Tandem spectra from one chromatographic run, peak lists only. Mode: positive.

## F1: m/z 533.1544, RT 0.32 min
399.082 15
362.097 26
281.071 100
279.040 24
272.066 29
261.027 14
209.049 30
200.044 95
191.038 69
182.034 16

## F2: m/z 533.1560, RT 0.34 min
399.081 18
362.096 24
281.070 93
279.039 27
272.065 31
261.028 20
209.050 34
200.044 100
191.039 65
182.034 15

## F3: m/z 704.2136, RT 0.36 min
366.109 9
365.105 100
362.097 31
281.071 36
272.065 11
203.051 6
200.044 10
191.038 5
163.060 9
145.049 11

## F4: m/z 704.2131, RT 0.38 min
366.110 9
365.106 100
362.099 32
281.071 33
272.067 8
200.044 8
191.038 7
163.061 11
145.049 9
127.038 5

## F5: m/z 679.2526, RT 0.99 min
622.020 7
366.137 27
365.137 100
365.044 4
339.115 4
338.109 7
337.105 49

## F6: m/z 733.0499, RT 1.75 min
644.012 90
623.023 18
622.031 100
602.018 23
377.016 52
167.023 14
149.012 38
131.003 39

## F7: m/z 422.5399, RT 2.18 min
317.494 30
307.494 33
298.486 21
297.491 44
276.486 30
167.023 57
149.013 100
131.001 33

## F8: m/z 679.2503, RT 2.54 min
622.029 7
367.141 4
366.141 16
365.136 100
338.109 14
337.106 62

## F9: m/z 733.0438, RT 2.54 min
644.009 42
623.033 10
622.033 100
602.028 9
386.024 10
377.016 27
167.024 14
149.014 31
131.001 14

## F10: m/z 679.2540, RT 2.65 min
622.034 5
366.136 20
365.136 100
338.108 14
337.105 54

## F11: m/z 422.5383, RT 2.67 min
376.514 19
327.503 16
297.488 33
167.024 16
149.015 100
131.002 85

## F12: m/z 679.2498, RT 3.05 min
622.027 8
367.145 4
366.140 15
365.137 100
338.108 10
337.104 37

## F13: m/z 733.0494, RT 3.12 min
645.017 15
644.009 75
623.033 19
622.030 100
602.023 17
377.017 40
167.023 18
149.012 55
131.001 23

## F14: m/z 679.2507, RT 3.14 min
622.027 8
367.144 4
366.140 25
365.137 100
338.110 10
337.105 55

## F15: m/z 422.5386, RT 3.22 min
376.523 35
318.489 24
297.486 63
167.023 55
149.012 85
131.002 100

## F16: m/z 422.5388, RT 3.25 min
215.022 20
167.024 33
149.010 91
131.002 100

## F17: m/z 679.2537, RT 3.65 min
622.028 4
367.144 7
366.136 22
365.135 100
338.111 16
337.106 50

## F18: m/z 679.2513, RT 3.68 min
622.033 4
366.139 24
365.136 100
338.110 13
337.105 60

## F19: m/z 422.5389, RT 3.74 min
331.955 17
233.034 18
180.990 19
167.022 41
149.012 100
131.004 68

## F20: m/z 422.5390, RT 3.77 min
295.003 23
167.021 45
149.012 53
131.003 100
112.990 27

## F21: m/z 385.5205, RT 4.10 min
206.132 11
205.131 100
196.130 2
184.152 5
183.145 4
179.125 5
178.121 20
156.139 3

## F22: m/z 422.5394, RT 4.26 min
393.977 21
318.003 18
167.022 40
153.003 19
149.012 79
131.002 100

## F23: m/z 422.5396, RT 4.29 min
415.972 15
167.025 27
151.006 14
149.012 79
131.002 100

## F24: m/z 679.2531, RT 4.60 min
622.014 3
367.135 3
366.139 17
366.085 3
365.135 100
338.109 13
337.105 42

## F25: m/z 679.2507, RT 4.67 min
622.035 5
367.138 4
366.137 21
365.136 100
338.107 15
337.104 52

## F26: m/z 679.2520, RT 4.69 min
367.144 4
366.139 25
365.136 100
338.106 14
337.104 61

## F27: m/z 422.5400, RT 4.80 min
223.050 19
180.988 19
167.022 49
149.013 100
131.001 92
112.991 24

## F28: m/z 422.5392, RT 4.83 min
413.981 15
167.022 38
149.014 100
131.002 82
98.975 18

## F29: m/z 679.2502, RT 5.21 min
367.140 3
366.140 19
365.136 100
338.107 12
337.106 47

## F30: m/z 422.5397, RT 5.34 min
393.971 18
312.966 16
223.052 16
167.024 34
149.012 91
131.001 100

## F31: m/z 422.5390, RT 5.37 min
180.993 15
167.023 38
149.011 100
131.003 60

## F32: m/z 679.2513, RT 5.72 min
367.142 3
366.141 17
365.137 100
339.117 3
338.105 7
337.105 50

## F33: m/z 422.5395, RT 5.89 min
415.972 22
180.985 18
167.024 29
149.011 76
131.002 100

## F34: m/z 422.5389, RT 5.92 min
331.953 11
297.990 13
167.024 28
149.011 100
131.001 86
98.976 12

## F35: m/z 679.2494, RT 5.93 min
367.145 5
366.139 19
365.136 100
338.109 12
337.103 50

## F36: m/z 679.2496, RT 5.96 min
622.026 6
367.149 5
366.140 20
365.136 100
338.106 11
337.104 50

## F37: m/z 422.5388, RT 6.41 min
300.999 18
295.000 21
167.025 39
151.016 19
149.061 19
149.013 100
131.002 91

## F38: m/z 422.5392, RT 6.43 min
167.022 38
153.000 16
149.013 100
131.005 44

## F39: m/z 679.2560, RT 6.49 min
366.139 18
365.201 7
365.137 100
338.108 11
337.104 54
149.012 4

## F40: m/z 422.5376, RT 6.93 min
353.951 14
167.022 50
149.012 100
131.000 70

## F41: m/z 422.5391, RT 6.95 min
393.971 27
167.024 62
149.013 98
135.002 21
131.001 100
130.971 19
98.975 22

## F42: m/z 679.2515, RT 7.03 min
367.143 6
366.141 20
365.137 100
338.104 7
337.105 55
169.019 3

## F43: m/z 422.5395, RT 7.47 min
180.990 24
167.022 42
149.013 100
131.003 86

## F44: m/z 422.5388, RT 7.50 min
180.988 22
167.024 46
149.011 100
131.003 68

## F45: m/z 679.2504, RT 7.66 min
622.024 3
367.141 3
366.142 28
365.137 100
338.106 15
337.106 51
133.084 3
89.061 4

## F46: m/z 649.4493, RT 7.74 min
649.450 28
339.110 1
338.108 16
337.105 100
337.026 1

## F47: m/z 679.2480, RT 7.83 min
367.143 3
366.139 20
365.137 100
338.111 13
337.105 39

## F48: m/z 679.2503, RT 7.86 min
622.029 3
366.139 16
366.076 3
365.136 100
338.105 8
337.104 51

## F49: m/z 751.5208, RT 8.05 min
751.517 100
751.395 2
750.495 2

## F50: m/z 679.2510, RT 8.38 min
519.264 3
367.139 5
366.139 28
365.136 100
338.108 9
337.104 41

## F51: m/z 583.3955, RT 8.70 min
583.392 100
558.017 7

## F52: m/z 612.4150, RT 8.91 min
612.415 100
389.247 4
337.108 5

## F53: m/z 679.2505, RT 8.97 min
366.140 22
365.137 100
338.110 11
337.105 40
337.045 3

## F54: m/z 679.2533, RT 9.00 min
367.151 5
366.139 22
365.137 100
338.105 9
337.105 44

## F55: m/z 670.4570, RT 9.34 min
670.455 100
505.332 5
117.091 8

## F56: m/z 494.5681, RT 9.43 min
494.566 100
176.066 4

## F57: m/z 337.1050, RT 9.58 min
337.104 100
299.317 7
298.311 78

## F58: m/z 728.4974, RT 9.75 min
728.497 90
563.360 5
365.136 5
338.108 18
337.104 100
117.093 5

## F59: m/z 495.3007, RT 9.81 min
495.301 100
493.234 1

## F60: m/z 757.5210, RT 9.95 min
757.518 100
755.451 5
679.453 5
337.106 10
184.075 7

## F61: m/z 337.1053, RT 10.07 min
337.104 100
88.076 4

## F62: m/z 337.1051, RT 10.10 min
337.104 100
254.919 5

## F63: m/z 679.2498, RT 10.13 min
677.407 3
367.143 6
366.140 23
365.136 100
338.109 13
337.104 53

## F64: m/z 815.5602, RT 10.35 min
815.558 100
505.339 3
389.249 3
338.109 6
337.103 18

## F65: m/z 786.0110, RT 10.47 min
786.013 100
783.035 4
417.246 4
337.103 22

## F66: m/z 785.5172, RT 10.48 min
785.512 100
762.502 5
417.252 4
337.101 12
284.812 8
184.075 8
87.044 4

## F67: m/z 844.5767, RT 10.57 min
844.580 100
447.292 5
389.249 4
365.134 4
365.116 4
339.110 4
338.105 4
337.105 17
215.143 5
186.124 4

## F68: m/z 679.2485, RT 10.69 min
677.424 4
367.138 3
366.141 27
365.136 100
338.106 7
337.105 52
288.883 2
190.901 3

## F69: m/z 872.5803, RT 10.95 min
872.574 100
591.374 6
533.329 4
366.143 3
365.133 4
365.095 4
337.106 6
190.901 5
157.122 3
87.045 4

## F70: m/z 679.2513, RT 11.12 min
677.416 3
367.143 4
366.139 23
365.136 100
365.054 2
338.110 13
337.105 61

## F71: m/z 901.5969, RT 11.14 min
901.595 100
823.543 3
765.489 5
707.450 4
649.409 3
591.376 3
533.337 5
475.293 5
365.133 4
337.105 9

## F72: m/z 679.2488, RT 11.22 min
677.403 3
366.139 26
365.137 100
338.109 13
337.105 58

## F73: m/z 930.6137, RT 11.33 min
930.617 100
707.426 3
592.372 4
591.378 4
475.289 5
365.136 5
365.098 3
337.102 4
190.901 5
157.120 3

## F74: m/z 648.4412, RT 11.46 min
648.439 28
563.381 1
423.266 1
365.133 1
339.115 2
338.109 13
337.105 100

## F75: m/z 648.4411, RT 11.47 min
648.440 35
563.381 1
525.359 1
447.297 1
339.113 1
338.108 13
337.105 100
337.018 1
175.135 1

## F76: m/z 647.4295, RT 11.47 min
647.425 18
632.089 2
621.422 2
505.333 1
438.293 2
389.252 1
338.111 9
337.105 100
233.172 1

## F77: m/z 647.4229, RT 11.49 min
647.423 24
632.088 2
539.345 2
438.284 2
351.228 2
338.109 13
337.105 100

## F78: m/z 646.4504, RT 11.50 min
481.323 3
475.293 4
447.287 3
438.288 3
409.263 3
338.108 3
337.105 100
157.100 3

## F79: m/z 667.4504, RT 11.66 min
667.453 100
651.776 5
651.442 6
475.287 6
423.267 4
365.137 11
337.109 12

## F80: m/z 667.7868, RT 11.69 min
667.784 100
652.105 4
651.767 5
626.412 3
591.370 5
510.836 4
505.343 4
475.293 5
337.105 8
87.043 5

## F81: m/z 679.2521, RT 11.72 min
677.472 2
677.425 3
367.146 4
366.141 22
365.137 100
338.105 8
337.105 46

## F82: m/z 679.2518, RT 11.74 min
677.435 3
367.152 3
366.139 26
365.137 100
338.104 10
337.105 48
135.008 2

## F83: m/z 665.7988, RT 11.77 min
663.466 49
651.446 48
551.336 43
467.307 55
409.772 43
409.263 68
337.107 58
158.965 100
136.065 55

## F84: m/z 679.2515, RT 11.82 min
664.457 11
663.454 25
608.395 13
607.393 34
551.329 36
496.270 12
495.266 34
366.141 20
365.136 100
337.105 58

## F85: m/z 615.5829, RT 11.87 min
615.581 100
337.109 3

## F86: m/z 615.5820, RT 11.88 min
615.579 100
337.106 2

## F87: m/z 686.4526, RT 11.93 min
686.450 100
684.448 3
671.119 6
670.788 8
533.335 5
475.283 4
452.288 5
417.247 5
337.110 3

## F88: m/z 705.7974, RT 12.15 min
705.803 89
703.089 4
690.125 12
475.289 7
452.792 4
366.139 23
365.138 100
337.105 11
222.959 4
200.120 5

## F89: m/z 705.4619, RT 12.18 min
705.465 100
690.458 7
690.124 7
475.294 5
366.140 20
365.137 84
337.107 15
226.950 5

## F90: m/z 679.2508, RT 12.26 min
677.489 2
677.415 2
367.146 5
366.140 21
365.137 100
338.112 6
337.105 50
226.954 2

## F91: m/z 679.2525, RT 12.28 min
677.464 2
677.412 3
367.145 3
366.141 26
365.136 100
338.107 13
337.104 52
226.952 2
158.963 2
135.000 3

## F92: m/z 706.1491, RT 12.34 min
706.146 100
690.463 5
366.141 12
365.136 86
337.106 13
226.955 6
184.892 5
158.964 5
135.002 10

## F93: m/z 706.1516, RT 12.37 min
706.145 100
366.144 17
365.136 98
337.103 12
337.031 4
226.949 4
132.987 4

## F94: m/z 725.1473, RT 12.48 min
725.147 100
709.475 8
685.438 10
452.784 5
452.292 8
365.135 6
135.003 7

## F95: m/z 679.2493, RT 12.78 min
677.473 2
677.405 3
367.141 4
366.139 25
365.137 100
338.109 12
337.106 51
226.950 3
158.963 2
135.004 2

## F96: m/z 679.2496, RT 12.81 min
677.481 2
677.406 2
367.139 4
366.139 24
365.137 100
338.109 12
337.104 53
226.949 3
158.965 2
135.003 3

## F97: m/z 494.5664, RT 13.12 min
494.567 100
426.802 4
381.806 6
343.820 6
336.803 5
334.803 4
184.891 5
158.964 7
135.006 4
90.980 7

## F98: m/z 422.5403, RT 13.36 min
393.970 14
377.018 19
331.953 22
287.956 12
167.019 23
149.013 100
131.001 61
112.992 20
98.975 13

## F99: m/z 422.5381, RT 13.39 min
415.972 14
167.024 19
149.011 100
131.001 65
112.989 18

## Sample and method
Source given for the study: food fermentation metagenome
Instrument: maXis
Preparation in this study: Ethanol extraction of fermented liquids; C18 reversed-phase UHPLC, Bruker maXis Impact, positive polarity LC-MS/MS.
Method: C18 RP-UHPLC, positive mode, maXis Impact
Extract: ethanol
Dataset: GFOP - Food - Plate3 fermentedLQ
Accession: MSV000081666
